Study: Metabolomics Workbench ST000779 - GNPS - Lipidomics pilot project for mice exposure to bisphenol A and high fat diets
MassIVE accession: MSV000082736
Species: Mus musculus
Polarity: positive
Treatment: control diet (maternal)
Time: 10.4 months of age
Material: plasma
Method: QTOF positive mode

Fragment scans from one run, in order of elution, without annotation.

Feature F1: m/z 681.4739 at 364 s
| m/z | rel. int. |
|---|---|
| 119.086 | 14 |
| 384.385 | 3 |
| 561.376 | 2 |
| 603.533 | 8 |
| 629.551 | 19 |
| 681.473 | 100 |

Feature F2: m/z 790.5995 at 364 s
| m/z | rel. int. |
|---|---|
| 184.073 | 38 |
| 369.353 | 4 |
| 549.486 | 5 |
| 571.471 | 7 |
| 695.464 | 12 |
| 732.554 | 100 |
| 739.522 | 62 |
| 754.532 | 77 |
| 766.571 | 85 |
| 790.602 | 38 |

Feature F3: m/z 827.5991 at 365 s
| m/z | rel. int. |
|---|---|
| 184.073 | 29 |
| 603.533 | 28 |
| 609.483 | 8 |
| 695.459 | 5 |
| 732.548 | 100 |
| 734.556 | 11 |
| 734.583 | 7 |
| 739.522 | 23 |
| 739.563 | 8 |
| 754.537 | 43 |
| 755.536 | 5 |
| 766.534 | 4 |
| 766.573 | 36 |
| 790.565 | 6 |
| 790.605 | 21 |
| 792.196 | 8 |
| 792.559 | 58 |
| 827.596 | 91 |

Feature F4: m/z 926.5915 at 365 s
| m/z | rel. int. |
|---|---|
| 184.073 | 19 |
| 732.550 | 20 |
| 856.585 | 100 |
| 926.582 | 5 |

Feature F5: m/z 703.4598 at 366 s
| m/z | rel. int. |
|---|---|
| 184.073 | 16 |
| 685.571 | 2 |
| 701.229 | 1 |
| 703.455 | 100 |

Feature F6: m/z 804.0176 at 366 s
| m/z | rel. int. |
|---|---|
| 184.074 | 99 |
| 717.593 | 100 |

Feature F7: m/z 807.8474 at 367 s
| m/z | rel. int. |
|---|---|
| 184.073 | 100 |
| 185.076 | 36 |
| 805.020 | 18 |

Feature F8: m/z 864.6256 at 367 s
| m/z | rel. int. |
|---|---|
| 184.073 | 12 |
| 645.486 | 7 |
| 769.478 | 7 |
| 806.570 | 100 |
| 828.552 | 19 |
| 864.624 | 18 |

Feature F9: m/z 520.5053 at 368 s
| m/z | rel. int. |
|---|---|
| 252.268 | 13 |
| 264.269 | 100 |
| 282.280 | 10 |
| 502.492 | 8 |
| 502.519 | 6 |
| 520.506 | 96 |

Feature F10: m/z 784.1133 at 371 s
| m/z | rel. int. |
|---|---|
| 184.074 | 100 |
| 185.077 | 18 |
| 781.100 | 4 |
| 782.574 | 4 |

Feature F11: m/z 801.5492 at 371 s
| m/z | rel. int. |
|---|---|
| 184.074 | 100 |
| 185.076 | 17 |
| 783.573 | 94 |
| 784.577 | 16 |

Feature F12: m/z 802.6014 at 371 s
| m/z | rel. int. |
|---|---|
| 184.073 | 15 |
| 783.574 | 100 |
| 784.581 | 15 |
